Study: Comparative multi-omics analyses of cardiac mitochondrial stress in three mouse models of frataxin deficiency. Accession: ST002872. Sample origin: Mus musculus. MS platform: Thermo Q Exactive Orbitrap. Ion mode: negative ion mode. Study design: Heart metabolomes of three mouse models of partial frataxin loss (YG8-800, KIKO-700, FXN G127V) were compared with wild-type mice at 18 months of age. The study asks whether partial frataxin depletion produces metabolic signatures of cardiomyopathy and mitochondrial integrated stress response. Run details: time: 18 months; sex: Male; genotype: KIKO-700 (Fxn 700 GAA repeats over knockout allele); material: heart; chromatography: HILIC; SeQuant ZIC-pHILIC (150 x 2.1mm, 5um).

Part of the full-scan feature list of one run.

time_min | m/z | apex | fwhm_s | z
6.40 | 281.248 | 1.5e4 | 30 | -
6.42 | 135.026 | 4.4e4 | 15 | -
6.42 | 135.027 | 3.7e4 | 8 | -
6.42 | 397.036 | 1.8e4 | 10 | -
6.42 | 335.001 | 1.6e4 | 14 | -
6.42 | 107.956 | 1.2e4 | 39 | -
6.42 | 144.045 | 1.2e4 | 17 | -
6.44 | 136.891 | 6.5e4 | 35 | -
6.44 | 98.967 | 5.9e4 | 23 | -
6.44 | 451.041 | 3.3e4 | 13 | -
6.44 | 137.010 | 2.5e4 | 97 | -
6.44 | 250.948 | 2.3e4 | 13 | -
6.44 | 185.118 | 1.9e4 | 159 | -
6.44 | 457.027 | 1.7e4 | 13 | -
6.44 | 315.002 | 1.5e4 | 13 | -
6.44 | 183.006 | 1.4e4 | 13 | -
6.44 | 197.057 | 1.3e4 | 68 | -
6.44 | 127.998 | 1.2e4 | 31 | -
6.47 | 321.019 | 5.6e4 | 18 | -
6.47 | 190.072 | 4.2e4 | 14 | -
6.47 | 435.032 | 1.5e4 | 10 | -
6.47 | 239.016 | 1.2e4 | 14 | -
6.49 | 381.028 | 3.1e4 | 19 | -
6.49 | 397.005 | 2.8e4 | 18 | -
6.49 | 350.979 | 2.0e4 | 18 | -
6.49 | 296.975 | 2.0e4 | 19 | -
6.49 | 300.041 | 1.6e4 | 15 | -
6.51 | 204.066 | 1.7e4 | 25 | -
6.51 | 185.045 | 1.5e4 | 29 | -
6.53 | 286.070 | 1.5e4 | 21 | -
6.53 | 132.900 | 1.4e4 | 13 | -
6.53 | 112.056 | 1.3e4 | 17 | -
6.55 | 162.982 | 1.2e4 | 30 | -
6.57 | 204.970 | 2.5e4 | 19 | -
6.57 | 168.836 | 1.9e4 | 19 | -
6.57 | 113.989 | 1.6e4 | 71 | -
6.60 | 132.982 | 4.0e4 | 28 | -
6.60 | 256.996 | 3.2e4 | 22 | -
6.60 | 135.895 | 2.4e4 | 77 | -
6.60 | 124.015 | 1.7e4 | 88 | -
6.60 | 286.104 | 1.3e4 | 8 | -
6.60 | 160.999 | 1.3e4 | 22 | -
6.62 | 441.017 | 2.2e4 | 25 | -
6.62 | 236.992 | 1.8e4 | 48 | -
6.62 | 177.048 | 1.7e4 | 12 | -
6.62 | 92.928 | 1.6e4 | 36 | -
6.62 | 151.021 | 1.5e4 | 12 | -
6.62 | 234.976 | 1.5e4 | 26 | -
6.62 | 125.061 | 1.2e4 | 14 | -
6.64 | 283.028 | 1.2e5 | 27 | 1
6.64 | 99.006 | 1.0e5 | 95 | -
6.64 | 143.991 | 8.3e4 | 35 | -
6.64 | 381.009 | 7.4e4 | 23 | -
6.64 | 118.969 | 5.3e4 | 28 | -
6.64 | 365.031 | 5.3e4 | 22 | -
6.64 | 181.009 | 5.3e4 | 27 | -
6.64 | 274.962 | 3.5e4 | 19 | -
6.64 | 246.981 | 3.3e4 | 22 | -
6.64 | 463.012 | 3.2e4 | 14 | -
6.64 | 356.964 | 2.5e4 | 16 | -
6.64 | 447.034 | 2.4e4 | 17 | -
6.64 | 226.083 | 2.3e4 | 14 | -
6.64 | 338.998 | 2.1e4 | 19 | -
6.64 | 263.012 | 2.1e4 | 22 | -
6.64 | 456.995 | 2.1e4 | 21 | -
6.64 | 523.020 | 1.8e4 | 13 | -
6.64 | 166.993 | 1.3e4 | 45 | -
6.64 | 191.010 | 1.3e4 | 17 | -
6.64 | 340.987 | 1.2e4 | 13 | -
6.66 | 178.978 | 2.2e4 | 28 | -
6.66 | 301.980 | 2.2e4 | 21 | -
6.66 | 252.109 | 2.2e4 | 12 | -
6.66 | 258.984 | 2.0e4 | 22 | -
6.66 | 231.045 | 2.0e4 | 9 | -
6.66 | 228.064 | 1.9e4 | 17 | -
6.66 | 119.025 | 1.4e4 | 16 | -
6.66 | 387.026 | 1.3e4 | 12 | -
6.66 | 286.003 | 1.3e4 | 10 | -
6.68 | 229.048 | 5.3e4 | 14 | -
6.68 | 213.186 | 1.4e4 | 10 | -
6.68 | 352.105 | 1.4e4 | 21 | -
6.71 | 193.072 | 5.5e4 | 14 | -
6.71 | 272.125 | 1.3e4 | 8 | -
6.73 | 170.833 | 3.0e4 | 21 | -
6.73 | 150.002 | 2.1e4 | 28 | -
6.75 | 141.022 | 1.8e4 | 6 | -
6.75 | 177.048 | 1.6e4 | 9 | -
6.77 | 172.830 | 1.5e4 | 18 | -
6.77 | 150.948 | 1.3e4 | 18 | -
6.77 | 187.051 | 1.2e4 | 17 | -
6.77 | 241.035 | 1.2e4 | 28 | -
6.79 | 149.989 | 6.1e4 | 39 | -
6.79 | 149.988 | 5.7e4 | 52 | -
6.79 | 109.001 | 3.8e4 | 39 | -
6.79 | 306.083 | 3.4e4 | 13 | -
6.79 | 404.064 | 2.7e4 | 12 | -
6.79 | 128.030 | 2.5e4 | 41 | -
6.79 | 141.011 | 2.1e4 | 37 | -
6.79 | 222.030 | 2.1e4 | 12 | -
6.79 | 119.031 | 1.5e4 | 75 | -
6.79 | 119.025 | 1.4e4 | 17 | -
6.79 | 470.089 | 1.2e4 | 6 | -
6.79 | 112.048 | 1.2e4 | 26 | -
6.79 | 234.033 | 1.2e4 | 10 | -
6.81 | 246.075 | 8.0e4 | 15 | -
6.81 | 147.045 | 5.3e4 | 17 | -
6.81 | 322.061 | 3.8e4 | 14 | -
6.81 | 388.086 | 2.1e4 | 10 | -
6.81 | 160.025 | 1.5e4 | 24 | -
6.81 | 166.062 | 1.3e4 | 15 | -
6.83 | 249.049 | 4.5e4 | 14 | -
6.83 | 128.018 | 1.2e4 | 18 | -
6.86 | 202.029 | 2.8e4 | 6 | -
6.86 | 119.030 | 2.0e4 | 150 | -
6.86 | 242.007 | 1.7e4 | 19 | -
6.86 | 170.082 | 1.6e4 | 62 | -
6.88 | 101.981 | 1.8e4 | 35 | -
6.88 | 469.100 | 1.6e4 | 18 | -
6.90 | 201.088 | 3.2e4 | 15 | -
6.90 | 150.042 | 3.2e4 | 66 | -
6.90 | 302.135 | 1.5e4 | 9 | -
6.90 | 154.993 | 1.3e4 | 14 | -
6.90 | 200.056 | 1.3e4 | 10 | -
6.92 | 163.018 | 3.5e4 | 15 | -
6.92 | 130.081 | 2.3e4 | 11 | -
6.92 | 162.077 | 2.0e4 | 83 | -
6.92 | 187.061 | 1.6e4 | 18 | -
6.92 | 257.089 | 1.4e4 | 10 | -
6.92 | 145.041 | 1.4e4 | 27 | -
6.92 | 206.046 | 1.3e4 | 43 | -
6.92 | 186.077 | 1.2e4 | 17 | -
6.92 | 199.097 | 1.2e4 | 17 | -
6.92 | 183.077 | 1.2e4 | 15 | -
6.94 | 150.001 | 8.8e4 | 170 | -
6.94 | 213.124 | 6.7e4 | 19 | -
6.94 | 109.008 | 4.5e4 | 100 | -
6.94 | 128.040 | 3.0e4 | 87 | -
6.94 | 141.023 | 2.6e4 | 6 | -
6.94 | 177.048 | 2.1e4 | 11 | -
6.94 | 119.039 | 2.0e4 | 111 | -
6.94 | 142.996 | 1.9e4 | 32 | -
6.94 | 112.055 | 1.8e4 | 5 | -
6.94 | 150.004 | 1.7e4 | 17 | -
6.94 | 109.009 | 1.5e4 | 68 | -
6.94 | 168.989 | 1.5e4 | 18 | -
6.94 | 151.021 | 1.4e4 | 10 | -
6.96 | 149.989 | 5.8e4 | 38 | -
6.96 | 154.037 | 2.8e4 | 14 | -
6.98 | 169.098 | 9.5e4 | 13 | -
6.98 | 137.987 | 6.3e4 | 18 | -
6.98 | 199.049 | 2.7e4 | 10 | -
6.98 | 134.074 | 2.2e4 | 14 | -
6.98 | 465.244 | 2.1e4 | 9 | -
6.98 | 215.065 | 1.7e4 | 11 | -
6.98 | 151.009 | 1.5e4 | 8 | -
6.98 | 209.057 | 1.5e4 | 81 | -
6.98 | 175.061 | 1.4e4 | 10 | -
6.98 | 502.121 | 1.2e4 | 6 | -
7.00 | 218.140 | 1.0e5 | 14 | -
7.00 | 344.132 | 7.6e4 | 16 | -
7.00 | 109.007 | 5.5e4 | 14 | -
7.00 | 288.076 | 3.8e4 | 14 | -
7.00 | 272.099 | 3.7e4 | 13 | -
7.00 | 164.994 | 2.9e4 | 69 | -
7.00 | 420.119 | 2.8e4 | 15 | -
7.00 | 668.360 | 2.4e4 | 9 | -
7.00 | 188.093 | 2.4e4 | 13 | -
7.00 | 547.248 | 2.0e4 | 10 | -
7.00 | 145.062 | 1.9e4 | 47 | -
7.00 | 94.981 | 1.8e4 | 43 | -
7.00 | 360.097 | 1.8e4 | 6 | -
7.00 | 155.010 | 1.8e4 | 151 | -
7.00 | 284.111 | 1.7e4 | 14 | -
7.00 | 232.046 | 1.5e4 | 23 | -
7.00 | 320.088 | 1.5e4 | 14 | -
7.00 | 152.071 | 1.2e4 | 13 | -
7.02 | 212.090 | 8.7e4 | 14 | -
7.02 | 160.061 | 7.1e4 | 13 | -
7.02 | 325.107 | 4.1e4 | 14 | -
7.02 | 215.103 | 2.3e4 | 10 | -
7.02 | 404.141 | 1.9e4 | 14 | -
7.02 | 670.340 | 1.5e4 | 5 | -
7.02 | 162.982 | 1.4e4 | 11 | -
7.02 | 113.989 | 1.3e4 | 24 | -
7.02 | 152.002 | 1.3e4 | 22 | -
7.02 | 223.093 | 1.3e4 | 6 | -
7.02 | 220.119 | 1.2e4 | 6 | -
7.04 | 180.033 | 1.3e5 | 10 | -
7.04 | 184.098 | 8.5e4 | 9 | -
7.04 | 151.007 | 3.3e4 | 15 | -
7.04 | 109.001 | 3.3e4 | 64 | -
7.04 | 161.010 | 2.6e4 | 158 | -
7.04 | 203.112 | 2.4e4 | 13 | -
7.04 | 131.084 | 2.1e4 | 16 | -
7.04 | 134.008 | 1.9e4 | 11 | -
7.04 | 193.062 | 1.6e4 | 28 | -
7.04 | 370.079 | 1.5e4 | 9 | -
7.04 | 153.056 | 1.5e4 | 19 | -
7.04 | 179.014 | 1.3e4 | 20 | -
7.07 | 136.015 | 2.2e4 | 134 | -
7.09 | 130.091 | 4.4e4 | 15 | -
7.09 | 190.051 | 2.0e4 | 153 | -
7.09 | 214.015 | 1.7e4 | 9 | -
7.09 | 130.094 | 1.7e4 | 11 | -
7.09 | 183.041 | 1.4e4 | 16 | -
7.11 | 552.192 | 5.3e4 | 9 | -
7.11 | 506.165 | 1.9e4 | 5 | -
7.11 | 307.105 | 1.7e4 | 9 | -
7.13 | 470.189 | 1.1e5 | 9 | 1
7.13 | 462.191 | 1.6e4 | 11 | -
7.13 | 88.012 | 1.5e4 | 43 | -
7.15 | 123.902 | 5.9e4 | 101 | -
7.15 | 738.269 | 2.2e4 | 7 | -
7.15 | 125.900 | 2.1e4 | 43 | -
7.15 | 118.030 | 1.3e4 | 6 | -
7.17 | 176.093 | 1.3e5 | 14 | -
7.17 | 303.081 | 2.7e4 | 14 | -
7.17 | 76.012 | 1.5e4 | 77 | -
7.19 | 267.062 | 5.6e4 | 16 | -
7.19 | 384.152 | 3.0e4 | 12 | -
7.19 | 127.076 | 1.4e4 | 52 | -
7.19 | 108.997 | 1.3e4 | 24 | -
7.21 | 305.047 | 1.1e5 | 15 | -
7.21 | 300.106 | 4.5e4 | 15 | -
7.21 | 146.082 | 2.5e4 | 15 | -
7.21 | 593.113 | 2.0e4 | 11 | -
7.21 | 185.057 | 1.3e4 | 7 | -
7.23 | 268.070 | 1.2e5 | 16 | -
7.23 | 254.080 | 1.1e5 | 14 | 1
7.23 | 825.216 | 4.8e4 | 11 | 1
7.23 | 639.139 | 4.6e4 | 16 | -
7.23 | 847.197 | 3.6e4 | 12 | 1
7.23 | 617.144 | 2.8e4 | 14 | -
7.23 | 508.165 | 2.6e4 | 12 | -
7.23 | 615.094 | 1.9e4 | 14 | -
7.25 | 803.234 | 5.1e4 | 11 | -
7.25 | 365.050 | 2.9e4 | 19 | -
7.25 | 715.125 | 2.5e4 | 16 | -
7.25 | 191.010 | 1.5e4 | 34 | -
7.25 | 579.117 | 1.2e4 | 6 | -
7.25 | 244.985 | 1.2e4 | 10 | -
7.27 | 425.063 | 1.2e5 | 20 | 1
7.27 | 325.032 | 7.4e4 | 20 | -
7.27 | 633.121 | 6.0e4 | 14 | -
7.27 | 409.085 | 5.8e4 | 20 | 1
7.27 | 392.120 | 3.4e4 | 11 | -
7.27 | 571.130 | 3.3e4 | 12 | -
7.27 | 598.150 | 2.3e4 | 11 | -
7.27 | 176.056 | 2.0e4 | 36 | -
7.27 | 216.087 | 1.2e4 | 39 | -
7.29 | 352.051 | 9.1e4 | 17 | -
7.29 | 304.062 | 3.5e4 | 9 | -
7.29 | 410.130 | 2.9e4 | 12 | -
7.29 | 327.029 | 2.3e4 | 17 | -
7.29 | 417.322 | 1.7e4 | 74 | -
7.29 | 173.118 | 1.6e4 | 35 | -
7.29 | 127.034 | 1.5e4 | 68 | -
7.29 | 186.041 | 1.3e4 | 29 | -
7.29 | 699.148 | 1.3e4 | 7 | -
7.31 | 302.065 | 1.2e5 | 9 | -
7.31 | 353.032 | 6.1e4 | 10 | -
7.31 | 507.065 | 3.9e4 | 23 | -
7.31 | 373.016 | 2.0e4 | 9 | -
7.34 | 514.215 | 2.8e4 | 11 | -
7.34 | 143.054 | 2.1e4 | 83 | -
7.34 | 144.981 | 1.9e4 | 45 | -
7.34 | 136.034 | 1.9e4 | 28 | -
7.34 | 132.091 | 1.6e4 | 14 | -
7.34 | 205.025 | 1.4e4 | 13 | -
7.34 | 152.012 | 1.2e4 | 7 | -
7.36 | 97.029 | 1.9e4 | 89 | -
7.36 | 177.048 | 1.8e4 | 9 | -
7.36 | 112.056 | 1.4e4 | 17 | -
7.38 | 306.156 | 1.0e5 | 14 | -
7.38 | 431.079 | 7.1e4 | 23 | -
7.38 | 147.066 | 3.2e4 | 18 | -
7.38 | 491.088 | 2.3e4 | 21 | -
7.38 | 130.083 | 1.7e4 | 11 | -
7.38 | 288.076 | 1.6e4 | 13 | -
7.38 | 407.035 | 1.6e4 | 6 | -
7.38 | 246.134 | 1.5e4 | 9 | -
7.38 | 122.072 | 1.4e4 | 8 | -
7.38 | 109.009 | 1.3e4 | 26 | -
7.40 | 190.894 | 6.5e4 | 15 | -
7.40 | 130.014 | 1.8e4 | 157 | -
7.40 | 117.075 | 1.6e4 | 81 | -
7.40 | 177.088 | 1.6e4 | 11 | -
7.40 | 589.068 | 1.3e4 | 21 | -
7.40 | 199.097 | 1.3e4 | 12 | -
7.40 | 269.212 | 1.3e4 | 12 | -
7.40 | 100.012 | 1.2e4 | 13 | -
7.42 | 188.897 | 9.7e4 | 14 | -
7.42 | 212.090 | 3.8e4 | 14 | -
7.42 | 273.997 | 1.8e4 | 14 | -
7.42 | 459.618 | 1.7e4 | 45 | -
7.42 | 232.046 | 1.7e4 | 9 | -
7.42 | 177.047 | 1.7e4 | 27 | -
7.42 | 193.062 | 1.2e4 | 20 | -
7.44 | 169.929 | 9.1e4 | 19 | -
7.44 | 234.033 | 1.5e4 | 44 | -
7.44 | 158.126 | 1.4e4 | 10 | -
7.46 | 203.029 | 2.1e4 | 109 | -
7.46 | 272.099 | 2.0e4 | 13 | -
7.46 | 181.072 | 1.6e4 | 12 | -
7.48 | 142.998 | 7.7e4 | 15 | -
7.48 | 256.971 | 5.5e4 | 19 | -
7.48 | 164.957 | 3.2e4 | 13 | -
7.48 | 142.910 | 1.8e4 | 14 | -
7.48 | 258.967 | 1.8e4 | 13 | -
7.48 | 185.057 | 1.4e4 | 17 | -
7.51 | 140.913 | 3.3e4 | 15 | -
7.51 | 141.011 | 2.1e4 | 18 | -
7.51 | 292.140 | 1.8e4 | 14 | -
7.51 | 206.046 | 1.2e4 | 9 | -
7.53 | 538.998 | 1.7e4 | 37 | -
7.55 | 176.981 | 4.4e4 | 45 | -
7.55 | 132.982 | 4.1e4 | 37 | -
7.55 | 141.023 | 2.3e4 | 17 | -
7.55 | 338.998 | 2.0e4 | 37 | -
7.55 | 197.057 | 1.7e4 | 49 | -
7.55 | 192.991 | 1.5e4 | 39 | -
7.55 | 137.940 | 1.4e4 | 18 | -
7.55 | 109.034 | 1.3e4 | 27 | -
7.55 | 183.041 | 1.3e4 | 30 | -
7.57 | 365.031 | 5.3e4 | 31 | 1
7.57 | 177.048 | 1.6e4 | 25 | -
7.57 | 286.003 | 1.3e4 | 21 | -
7.57 | 234.976 | 1.3e4 | 37 | -
7.57 | 197.045 | 1.3e4 | 18 | -
7.59 | 441.018 | 4.5e4 | 31 | -
7.59 | 463.012 | 3.1e4 | 39 | -
7.59 | 340.987 | 1.4e4 | 22 | -
7.59 | 179.014 | 1.3e4 | 17 | -
7.61 | 149.989 | 4.7e4 | 25 | -
7.61 | 109.001 | 2.8e4 | 14 | -
7.61 | 128.030 | 2.2e4 | 37 | -
7.61 | 141.023 | 2.1e4 | 8 | -
7.61 | 236.992 | 1.9e4 | 54 | -
7.61 | 216.088 | 1.7e4 | 32 | -
7.61 | 94.981 | 1.4e4 | 19 | -
7.61 | 97.041 | 1.3e4 | 27 | -
7.61 | 232.046 | 1.2e4 | 9 | -
7.64 | 256.996 | 3.1e4 | 39 | -
7.64 | 109.001 | 2.9e4 | 41 | -
7.64 | 300.009 | 2.2e4 | 34 | -
7.64 | 125.900 | 1.9e4 | 22 | -
7.64 | 208.061 | 1.6e4 | 151 | -
7.64 | 204.970 | 1.5e4 | 32 | -
7.64 | 119.031 | 1.5e4 | 37 | -
7.64 | 177.034 | 1.4e4 | 35 | -
7.64 | 237.008 | 1.4e4 | 32 | -
7.64 | 108.974 | 1.4e4 | 25 | -
7.64 | 132.038 | 1.4e4 | 44 | -
7.64 | 145.062 | 1.3e4 | 16 | -
7.64 | 107.956 | 1.2e4 | 9 | -
7.64 | 152.012 | 1.2e4 | 17 | -
7.66 | 374.992 | 5.5e4 | 31 | -
7.66 | 220.996 | 4.8e4 | 88 | -
7.66 | 447.034 | 2.2e4 | 31 | -
7.66 | 523.020 | 2.2e4 | 34 | -
7.66 | 163.999 | 1.7e4 | 31 | -
7.66 | 417.322 | 1.2e4 | 17 | -
7.68 | 223.020 | 9.8e4 | 40 | -
7.68 | 381.009 | 8.6e4 | 64 | -
7.68 | 456.995 | 3.2e4 | 36 | -
7.68 | 360.017 | 1.6e4 | 27 | -
7.68 | 201.113 | 1.5e4 | 33 | -
7.68 | 383.983 | 1.5e4 | 35 | -
7.70 | 185.043 | 1.1e5 | 14 | -
7.70 | 261.029 | 6.1e4 | 14 | -
7.70 | 202.987 | 3.3e4 | 129 | -
7.70 | 245.052 | 2.9e4 | 14 | -
7.70 | 343.034 | 2.2e4 | 23 | -
7.70 | 345.094 | 1.4e4 | 10 | -
7.72 | 228.000 | 4.7e4 | 26 | -
7.72 | 352.104 | 1.5e4 | 17 | -
7.72 | 306.059 | 1.2e4 | 8 | -
7.74 | 196.028 | 1.2e5 | 13 | -
7.74 | 302.099 | 9.6e4 | 16 | -
7.74 | 201.035 | 4.5e4 | 16 | -
7.74 | 228.009 | 3.9e4 | 26 | -
7.74 | 202.029 | 2.9e4 | 21 | -
7.74 | 114.030 | 2.0e4 | 151 | -
7.74 | 137.010 | 1.5e4 | 32 | -
7.74 | 185.030 | 1.2e4 | 10 | -
7.77 | 285.086 | 6.1e4 | 16 | -
7.77 | 278.055 | 4.2e4 | 16 | -
7.77 | 445.602 | 3.0e4 | 27 | -
7.77 | 361.072 | 2.7e4 | 14 | -
7.77 | 178.978 | 2.1e4 | 39 | -
7.77 | 367.089 | 1.7e4 | 13 | -
7.77 | 218.999 | 1.6e4 | 29 | -
7.77 | 406.084 | 1.5e4 | 9 | -
7.77 | 226.057 | 1.5e4 | 16 | -
7.77 | 261.041 | 1.3e4 | 12 | -
7.79 | 199.038 | 1.1e5 | 23 | -
7.79 | 190.036 | 8.0e4 | 44 | -
7.79 | 194.955 | 3.3e4 | 35 | -
7.79 | 388.036 | 2.8e4 | 12 | -
7.79 | 103.045 | 2.2e4 | 15 | -
